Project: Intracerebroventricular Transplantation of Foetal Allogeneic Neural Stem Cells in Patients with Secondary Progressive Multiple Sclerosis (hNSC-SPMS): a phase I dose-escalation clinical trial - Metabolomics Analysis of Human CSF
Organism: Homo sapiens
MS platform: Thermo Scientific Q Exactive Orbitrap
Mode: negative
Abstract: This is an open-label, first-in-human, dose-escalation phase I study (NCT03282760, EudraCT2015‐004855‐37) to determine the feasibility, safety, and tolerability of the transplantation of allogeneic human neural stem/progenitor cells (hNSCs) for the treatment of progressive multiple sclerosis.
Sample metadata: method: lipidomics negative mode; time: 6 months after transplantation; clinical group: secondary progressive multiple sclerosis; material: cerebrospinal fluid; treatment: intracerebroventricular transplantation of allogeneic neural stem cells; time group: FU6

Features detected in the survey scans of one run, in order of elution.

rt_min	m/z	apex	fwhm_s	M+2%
1.11	179.1012	2.4e4	7	-
1.11	394.9463	2.3e4	3	-
1.11	269.0132	2.2e4	47	-
1.11	239.1619	2.2e4	6	-
1.11	270.2153	2.1e4	3	-
1.11	183.0768	2.1e4	48	-
1.11	301.0058	2.0e4	7	-
1.11	399.9448	1.8e4	8	-
1.11	225.1603	1.8e4	52	-
1.11	173.1175	1.7e4	57	-
1.11	165.0854	1.2e4	10	-
1.11	134.8934	1.2e4	12	-
1.11	128.0340	1.1e4	13	-
1.11	142.0400	1.1e4	31	-
1.12	149.0709	7.7e4	2	-
1.12	238.6713	6.0e4	4	-
1.12	146.9649	4.8e4	21	-
1.12	170.0814	2.4e4	96	-
1.12	200.0823	1.9e4	53	-
1.12	216.1236	1.9e4	58	-
1.12	192.9807	1.8e4	3	-
1.12	189.1025	1.8e4	59	-
1.12	256.8658	1.8e4	42	-
1.12	508.1218	1.7e4	8	-
1.12	595.1014	1.4e4	4	-
1.12	292.1669	1.4e4	7	-
1.12	169.0861	1.2e4	47	-
1.12	239.4459	9.7e4	2	-
1.12	223.1199	8.4e4	4	-
1.12	321.0622	7.1e4	6	-
1.12	238.6767	3.7e4	3	-
1.12	397.9453	2.7e4	4	-
1.12	274.1565	1.8e4	49	-
1.12	236.8704	1.6e4	24	-
1.12	219.0880	1.5e4	3	-
1.12	522.0834	1.4e4	13	-
1.12	179.1180	1.4e4	14	-
1.12	169.1227	1.1e4	3	-
1.13	137.0708	9.7e4	3	-
1.13	143.0452	7.3e4	46	-
1.13	323.0474	3.1e4	6	-
1.13	237.8710	2.3e4	30	-
1.13	398.9440	2.1e4	8	-
1.13	273.1361	1.8e4	7	-
1.13	202.9390	1.7e4	51	-
1.13	151.0602	1.6e4	13	-
1.13	188.0098	1.5e4	20	-
1.13	400.9980	1.4e4	3	-
1.13	187.1078	1.1e4	10	-
1.13	222.9324	4.5e4	2	-
1.13	196.0973	2.0e4	30	-
1.13	396.9436	1.6e4	4	-
1.13	310.1774	1.5e4	6	-
1.13	306.1825	1.3e4	15	-
1.13	143.0815	1.2e4	48	-
1.13	129.0545	9.5e3	23	-
1.14	207.1134	5.9e4	64	-
1.14	192.1137	4.9e4	64	-
1.14	171.1381	4.8e4	2	-
1.14	234.8718	2.3e4	34	-
1.14	238.1197	2.1e4	44	-
1.14	277.1666	2.0e4	4	-
1.14	204.9400	1.6e4	13	-
1.14	200.1281	1.3e4	16	-
1.14	183.1020	1.2e4	30	-
1.14	167.0703	1.2e4	3	-
1.14	129.0909	1.1e4	3	-
1.15	202.1077	1.6e4	10	-
1.15	217.0986	1.3e4	5	-
1.15	146.0235	1.3e4	8	-
1.15	142.0497	1.2e4	2	-
1.15	174.1126	2.4e4	16	-
1.15	279.1718	1.8e4	4	-
1.15	219.0075	1.7e4	11	-
1.15	192.1021	1.6e4	19	-
1.16	183.1132	8.9e4	58	-
1.16	143.0451	7.1e4	9	-
1.16	209.1289	6.1e4	115	-
1.16	195.1134	6.0e4	121	-
1.16	161.0446	5.1e4	63	-
1.16	201.0615	2.2e4	20	-
1.16	266.1507	1.7e4	11	-
1.16	225.7568	1.6e4	8	-
1.16	382.9492	1.4e4	2	-
1.16	160.0970	1.4e4	11	-
1.16	180.8587	1.2e4	23	-
1.16	185.1285	1.0e4	10	-
1.17	137.0708	9.4e4	4	-
1.17	162.8924	8.4e4	10	-
1.17	127.0864	3.2e4	16	-
1.17	301.0055	3.1e4	7	-
1.17	250.1192	2.7e4	18	-
1.17	233.1292	2.0e4	13	-
1.17	299.0510	1.9e4	14	-
1.17	127.0501	1.6e4	48	-
1.17	222.0608	1.5e4	3	-
1.17	176.0921	1.3e4	44	-
1.17	164.0900	1.2e4	12	-
1.17	276.1714	1.2e4	7	-
1.17	193.0977	4.9e4	63	-
